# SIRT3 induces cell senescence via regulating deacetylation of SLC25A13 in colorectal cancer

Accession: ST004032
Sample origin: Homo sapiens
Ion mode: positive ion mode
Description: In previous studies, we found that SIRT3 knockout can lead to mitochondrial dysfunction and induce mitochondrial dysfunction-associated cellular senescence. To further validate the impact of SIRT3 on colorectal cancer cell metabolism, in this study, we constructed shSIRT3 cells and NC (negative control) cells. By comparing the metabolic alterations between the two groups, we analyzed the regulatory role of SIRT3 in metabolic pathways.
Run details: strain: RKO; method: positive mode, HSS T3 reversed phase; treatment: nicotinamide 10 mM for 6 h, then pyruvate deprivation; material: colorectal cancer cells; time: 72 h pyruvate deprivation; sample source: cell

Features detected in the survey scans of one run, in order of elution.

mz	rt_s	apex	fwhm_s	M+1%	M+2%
136.0209	737	2.2e6	26	-	-
192.0832	737	1.1e6	4	-	-
271.2252	737	9.3e5	4	-	-
408.3061	737	6.4e5	5	-	-
401.3393	737	6.2e5	9	-	-
170.1531	737	4.4e5	4	-	-
208.1685	738	4.1e6	5	-	-
175.1221	738	4.1e6	83	15	-
125.0899	738	3.9e6	27	-	-
173.1316	738	2.7e6	5	14	-
211.1681	738	2.7e6	5	-	-
193.1578	738	2.7e6	6	-	-
385.2674	738	2.6e6	3	-	-
163.1473	738	2.5e6	5	-	-
191.1420	738	2.5e6	6	-	-
95.0855	738	2.5e6	6	-	-
88.0759	738	2.5e6	67	-	-
181.1577	738	2.4e6	6	-	-
175.1473	738	2.0e6	7	-	-
109.1010	738	1.8e6	6	-	-
214.1790	738	1.4e6	5	-	-
510.3425	738	1.3e6	14	-	-
118.0648	738	1.2e6	8	-	-
227.1629	738	1.2e6	4	-	-
209.1764	738	1.2e6	4	-	-
242.1737	738	1.1e6	4	-	-
245.1734	738	1.0e6	6	-	-
368.3140	738	8.1e5	6	-	-
166.0855	738	7.4e5	28	-	-
149.1318	738	7.1e5	4	-	-
138.1019	738	6.8e5	10	-	-
534.3525	738	6.6e5	13	-	-
340.3193	738	6.1e5	3	-	-
133.1006	738	5.1e5	5	-	-
589.4251	738	4.4e5	5	-	-
121.1008	738	4.3e5	9	-	-
79.0215	738	3.5e5	12	-	-
282.2775	739	4.2e6	9	18	-
546.3524	739	2.3e6	10	-	-
317.2821	739	1.3e6	10	-	-
96.8408	739	1.3e6	10	-	-
300.2880	739	1.3e6	7	-	-
128.1065	739	9.3e5	34	-	-
172.1687	739	7.3e5	4	-	-
350.3035	739	6.7e5	3	-	-
584.4702	739	4.4e5	6	-	-
131.0850	739	4.3e5	3	-	-
210.1843	739	3.8e5	4	-	-
83.0857	739	3.2e5	3	-	-
255.2304	740	3.4e6	4	-	-
235.1680	740	3.0e6	3	-	-
237.2200	740	1.2e6	3	-	-
198.1267	740	7.1e5	6	-	-
219.2096	740	5.6e5	5	-	-
298.3089	740	4.9e5	8	-	-
345.1831	740	4.7e5	3	-	-
281.2461	740	4.2e5	3	-	-
612.3472	741	3.1e6	5	30	-
149.0895	741	1.1e6	25	-	-
545.3997	741	4.7e5	8	-	-
536.4258	741	4.5e5	4	-	-
272.2569	741	3.8e5	4	-	-
518.3665	741	3.2e5	3	-	-
284.2931	742	2.9e6	6	-	-
137.1148	742	1.1e6	64	-	-
501.3739	742	9.1e5	6	-	-
547.3553	742	8.0e5	10	-	-
147.0850	742	7.1e5	11	-	-
523.3219	742	5.2e5	7	-	-
76.0396	742	3.5e5	14	-	-
84.5084	743	3.7e6	16	-	-
476.2723	743	3.0e6	8	22	-
313.2717	743	1.5e6	7	-	-
554.3209	743	6.0e5	5	-	-
96.8410	743	1.3e6	6	-	-
457.3472	743	9.1e5	6	-	-
714.5370	743	5.7e5	4	-	-
126.0545	743	3.3e5	10	-	-
296.2932	743	3.2e5	5	-	-
111.0200	744	4.7e6	3	-	-
339.2873	744	2.7e6	7	24	-
298.2724	744	1.9e6	5	-	-
450.2956	744	1.5e6	7	27	-
436.2795	744	9.9e5	7	-	-
570.3360	744	8.4e5	4	-	-
492.3060	744	3.8e5	8	-	-
149.0225	745	4.3e6	7	-	-
258.2414	745	2.7e6	7	11	-
328.3191	745	1.9e6	4	17	-
502.2880	745	1.4e6	9	40	-
413.2638	745	1.3e6	7	-	-
268.2621	745	4.2e5	10	-	-
445.3103	745	4.0e5	4	-	-
147.0862	746	1.2e6	11	-	-
370.3296	746	6.9e5	8	-	-
276.2671	746	6.6e5	32	-	-
361.2202	747	1.3e6	3	-	-
110.5213	747	7.3e5	5	-	-
493.3106	747	6.6e5	3	-	-
366.3207	747	4.8e5	10	-	-
383.2018	748	3.6e6	4	-	-
508.3746	748	4.2e5	4	-	-
84.0810	749	4.5e6	3	-	-
111.0201	749	2.6e6	9	-	-
313.2331	749	7.2e5	3	-	-
272.2569	750	2.8e6	3	-	-
121.0281	750	2.4e6	3	-	-
700.4858	750	1.2e6	7	30	-
301.1395	750	6.1e5	4	-	-
820.5778	750	3.6e5	5	-	-
728.5167	751	3.1e6	6	47	-
726.5012	751	3.1e6	6	47	-
375.2733	751	3.1e6	6	14	-
384.3449	751	2.3e6	9	33	-
816.5828	751	1.8e6	5	52	-
794.5619	751	1.8e6	6	55	-
714.5366	751	1.7e6	6	37	-
742.5310	751	1.5e6	6	58	-
830.5616	751	1.3e6	5	51	-
828.5463	751	1.2e6	6	65	-
406.3271	751	1.1e6	5	-	-
724.4847	751	1.1e6	5	69	-
224.1270	751	1.0e6	28	-	-
698.4700	751	1.0e6	5	-	-
284.2651	751	6.1e5	7	-	-
858.5912	751	4.2e5	5	-	-
89.8399	751	4.0e5	6	-	-
592.3345	751	3.6e5	4	-	-
367.3340	751	3.4e5	8	-	-
752.5161	752	4.6e6	6	52	-
530.3192	752	4.6e6	4	26	-
766.5677	752	3.1e6	6	49	-
798.5354	752	2.9e6	6	-	-
738.5365	752	2.1e6	6	45	-
86.9508	752	2.0e6	6	-	-
802.5310	752	2.0e6	5	36	-
832.5794	752	1.7e6	7	46	-
790.5673	752	1.6e6	6	48	-
340.2827	752	1.4e6	4	-	-
778.5323	752	1.3e6	8	37	-
725.5537	752	1.3e6	5	-	-
824.5510	752	1.2e6	6	-	-
804.5466	752	1.1e6	6	64	-
86.9493	752	1.1e6	6	-	-
383.3285	752	1.1e6	16	30	-
814.5670	752	1.0e6	6	49	-
770.5036	752	1.0e6	7	48	-
265.2511	752	9.9e5	7	-	-
542.3192	752	9.8e5	4	-	-
764.5518	752	9.7e5	6	54	-
87.0623	752	8.3e5	6	-	-
89.8414	752	7.2e5	5	-	-
697.5218	752	6.8e5	4	44	-
712.5197	752	6.7e5	5	-	-
83.8363	752	6.7e5	5	-	-
856.5768	752	6.4e5	7	38	-
840.5824	752	5.1e5	4	-	-
87.0608	752	4.8e5	6	-	-
748.4849	752	4.5e5	4	-	-
534.2932	752	4.5e5	4	-	-
86.7269	752	4.3e5	5	-	-
750.4999	752	4.2e5	4	-	-
663.4501	752	4.1e5	16	-	-
89.9529	752	4.0e5	4	-	-
854.5621	752	3.6e5	4	-	-
83.8348	752	3.6e5	4	-	-
105.0422	753	4.2e6	18	-	-
796.5188	753	6.8e5	6	-	-
96.8409	753	6.1e5	4	-	-
178.1582	753	5.1e5	67	-	-
838.6229	753	4.3e5	8	-	-
842.5972	753	4.1e5	9	-	-
266.2466	753	3.4e5	4	-	-
324.2880	754	5.5e5	6	-	-
176.1426	754	4.5e5	56	-	-
101.0709	754	4.0e5	23	-	-
283.2616	755	2.9e6	6	-	-
134.0956	755	1.3e6	4	-	-
254.2466	755	4.1e5	4	-	-
84.0810	756	4.2e6	14	-	-
102.1277	756	1.7e6	35	-	-
148.1113	756	8.5e5	58	-	-
466.3268	757	3.7e6	34	27	-
125.0899	757	3.5e6	11	-	-
401.2889	757	1.2e6	6	-	-
162.1269	757	9.3e5	66	-	-
120.0804	757	3.9e5	19	-	-
130.1585	758	1.3e6	69	-	-
174.1269	758	6.7e5	5	-	-
314.3035	758	5.3e5	8	-	-
311.3039	759	3.0e6	6	25	-
340.3555	759	2.0e6	9	28	-
147.0851	759	6.1e5	12	-	-
124.0817	760	3.5e5	13	-	-
228.2310	760	3.9e6	5	17	-
425.2121	760	2.1e6	4	-	-
181.0135	760	1.0e6	15	-	-
88.5092	760	7.5e5	7	-	-
90.0080	760	5.8e5	4	-	-
183.0090	760	5.6e5	7	-	-
165.9821	760	5.6e5	5	-	-
131.0345	760	5.1e5	8	-	-
179.9846	760	4.8e5	7	-	-
130.5328	761	3.9e6	5	-	-
90.9768	761	3.3e6	3	-	-
196.0158	761	2.2e6	5	-	-
224.0105	761	1.7e6	5	-	-
110.5183	761	1.4e6	5	-	-
110.5200	761	1.4e6	5	-	-
152.9941	761	1.0e6	5	-	-
99.0137	761	8.8e5	5	-	-
348.2877	761	7.6e5	4	-	-
420.7615	761	7.4e5	6	-	-
94.0452	761	6.9e5	5	-	-
221.0109	761	6.7e5	5	-	-
109.5239	761	5.6e5	6	-	-
294.1506	761	5.6e5	4	-	-
226.0109	761	4.8e5	5	-	-
153.0102	761	4.7e5	5	-	-
75.1001	761	4.1e5	15	-	-
771.0644	761	3.5e5	8	142	-
104.1069	762	4.8e6	6	6	-
138.9947	762	3.6e6	5	-	-
169.9765	762	2.3e6	5	-	-
223.9872	762	2.0e6	7	-	-
163.9897	762	2.0e6	5	-	-
139.9872	762	1.8e6	24	-	-
113.9634	762	1.8e6	6	-	-
137.0703	762	1.4e6	5	-	-
407.7537	762	1.3e6	6	64	-
97.5144	762	1.1e6	5	-	-
141.9578	762	1.1e6	5	-	-
180.9889	762	1.0e6	5	-	-
795.5672	762	9.8e5	7	75	-
488.3087	762	9.2e5	6	34	-
772.5200	762	9.1e5	5	56	-
141.9827	762	9.0e5	13	-	-
132.0762	762	8.9e5	6	-	-
226.9503	762	8.9e5	4	-	-
203.0208	762	8.4e5	6	-	-
109.5214	762	7.9e5	6	-	-
180.0209	762	7.2e5	7	-	-
178.9898	762	5.9e5	5	-	-
796.5178	762	5.8e5	6	76	-
171.9921	762	5.0e5	4	-	-
170.9843	762	5.0e5	5	-	-
90.5070	762	5.0e5	19	-	-
77.9990	762	4.5e5	6	-	-
195.0080	762	4.4e5	4	-	-
186.9801	762	4.3e5	7	-	-
739.5401	762	4.1e5	6	-	-
393.7382	762	4.0e5	7	-	-
166.9899	762	4.0e5	4	-	-
798.5360	763	3.5e6	5	44	16
824.5527	763	1.6e6	5	36	18
850.5500	763	1.4e6	5	48	-
770.5044	763	1.2e6	5	48	-
783.0636	763	8.1e5	5	-	-
782.0560	763	7.8e5	5	-	-
876.5648	763	5.9e5	5	-	-
744.4912	763	5.5e5	5	39	-
463.3003	763	5.4e5	5	-	-
769.0485	763	5.0e5	7	68	-
746.5067	763	4.9e5	7	-	-
120.0252	763	4.4e5	30	-	-
507.3268	763	4.1e5	6	-	-
534.2931	763	4.0e5	5	-	-
132.0027	763	3.9e5	5	-	-
301.1394	763	3.3e5	6	-	-
383.3287	764	9.5e5	7	29	-
419.2744	764	6.4e5	4	-	-
79.9900	764	5.4e5	8	-	-
375.2487	764	4.3e5	4	-	-
541.3317	764	3.8e5	5	-	-
324.2878	765	1.8e6	5	25	-
214.1579	765	6.3e5	4	-	-
339.3348	765	5.5e5	9	-	-
327.2488	765	4.1e5	13	-	-
278.2464	765	4.0e5	12	-	-
329.2671	767	1.1e6	5	-	-
403.2820	767	9.9e5	4	-	-
240.1733	767	7.0e5	3	-	-
536.5009	767	3.4e5	16	-	-
232.1684	768	4.9e5	4	-	-
311.2562	768	4.2e5	4	-	-
124.0816	768	4.2e5	8	-	-
228.2310	769	1.0e6	5	-	-
357.1492	769	4.3e5	4	-	-
374.2306	769	3.4e5	4	-	-
200.1999	770	1.1e6	7	-	-
360.2513	770	4.6e5	5	-	-
285.2197	770	4.2e5	4	-	-
457.2842	770	3.8e5	4	-	-
479.2663	770	3.7e5	5	51	-
207.0165	771	5.2e5	33	-	-
112.0503	771	4.1e5	16	-	-
125.0898	771	3.9e6	7	-	-
101.0345	771	5.3e5	11	-	-
147.0861	772	8.5e5	11	-	-
325.3194	772	6.3e5	8	-	-
294.0964	773	8.4e5	4	-	-
473.3158	774	5.6e5	8	43	-
199.1683	775	1.6e6	4	-	-
379.2821	775	1.6e6	4	-	-
111.1166	775	7.2e5	4	-	-
495.2976	775	4.5e5	6	-	-
284.2570	775	3.2e5	4	-	-
279.2303	776	2.5e6	6	19	-
399.3072	776	8.5e5	6	-	-
357.2984	776	6.8e5	5	-	-
124.0821	776	4.7e5	13	-	-
354.3712	776	4.2e5	8	-	-
350.3035	776	3.5e5	4	-	-
276.2307	776	3.4e5	6	-	-
688.5174	776	3.2e5	7	-	-
164.1426	777	1.3e6	65	-	-
389.2890	777	8.4e5	5	-	-
600.4648	777	7.9e5	12	43	-
644.4908	777	4.8e5	12	48	-
649.4461	777	4.5e5	12	-	-
263.2355	777	4.1e5	6	-	-
401.3391	779	2.3e6	8	29	-
605.4199	779	7.0e5	8	45	-
319.2976	779	5.1e5	6	-	-
376.3165	780	3.6e6	5	25	-
312.3244	780	3.1e6	10	27	-
556.4390	780	1.3e6	8	30	-
352.3554	780	1.3e6	10	25	-
561.3941	780	1.3e6	8	29	-
501.3371	780	7.3e5	4	-	-
293.2821	780	7.1e5	6	-	-
370.2754	780	5.1e5	43	-	-
297.2387	780	4.0e5	5	-	-
400.2461	780	4.0e5	4	-	-
429.3160	781	2.9e6	12	-	-
473.3424	781	2.5e6	7	23	-
385.2902	781	2.2e6	8	23	-
517.3685	781	1.8e6	8	30	-
512.4132	781	1.7e6	12	33	-
468.3871	781	1.7e6	7	33	-
242.2465	781	1.2e6	5	-	-
424.3608	781	1.1e6	11	23	-
380.3351	781	8.9e5	7	22	-
386.2669	781	5.9e5	4	-	-
452.3918	781	3.8e5	6	-	-
408.3662	781	3.6e5	7	-	-
496.4181	781	3.4e5	7	-	-
84.0810	783	2.8e6	8	-	-
109.0840	784	8.7e5	71	-	-
228.2310	784	4.8e5	4	-	-
88.1122	784	4.7e5	47	-	-
101.0345	784	4.3e5	6	-	-
151.1222	784	3.4e5	36	-	-
297.2885	785	1.0e6	13	26	-
147.0984	785	5.4e5	5	-	-
149.0977	785	4.8e5	39	-	-
83.0606	786	4.5e6	7	-	-
577.3644	786	1.5e6	6	39	-
298.3088	786	1.2e6	7	21	-
281.0825	786	7.8e5	4	-	-
352.3190	787	4.1e6	6	27	-
340.3557	787	3.6e6	9	27	-
374.3008	787	2.7e6	9	25	-
383.3287	787	2.4e6	5	25	-
125.0836	787	2.3e6	4	-	-
341.2643	787	1.6e6	6	12	-
91.0544	787	1.4e6	6	-	-
383.3492	787	1.1e6	6	-	-
430.3194	787	7.8e5	12	-	-
138.1019	787	7.4e5	32	-	-
81.0450	787	6.9e5	4	-	-
138.0656	787	5.4e5	8	-	-
82.0528	787	4.9e5	10	-	-
99.0553	787	4.6e5	8	-	-
336.3088	787	4.5e5	4	-	-
297.2385	787	4.5e5	7	-	-
403.3046	787	4.0e5	4	-	-
365.3182	787	3.6e5	7	-	-
270.2776	788	3.5e5	8	-	-
300.2880	788	4.8e6	5	22	-
123.0994	788	2.4e6	66	-	-
308.1417	789	1.6e6	4	-	-
144.9815	790	4.4e6	66	-	-
287.2352	790	1.0e6	3	-	-
742.5311	790	9.3e5	8	55	-
386.3066	790	7.8e5	17	35	-
772.5197	790	5.4e5	19	-	-
379.3661	790	4.8e5	9	-	-
380.3288	790	3.4e5	8	-	-
321.3134	791	4.8e6	10	25	-
518.3191	791	4.6e6	6	27	-
740.5517	791	4.6e6	8	47	20
752.5159	791	3.1e6	8	43	-
362.2668	791	2.6e6	4	28	-
798.5351	791	2.6e6	8	-	-
728.5163	791	2.1e6	7	49	-
546.3506	791	1.9e6	7	-	-
766.5676	791	1.7e6	8	62	-
726.5003	791	1.5e6	7	52	-
86.9508	791	1.4e6	8	-	-
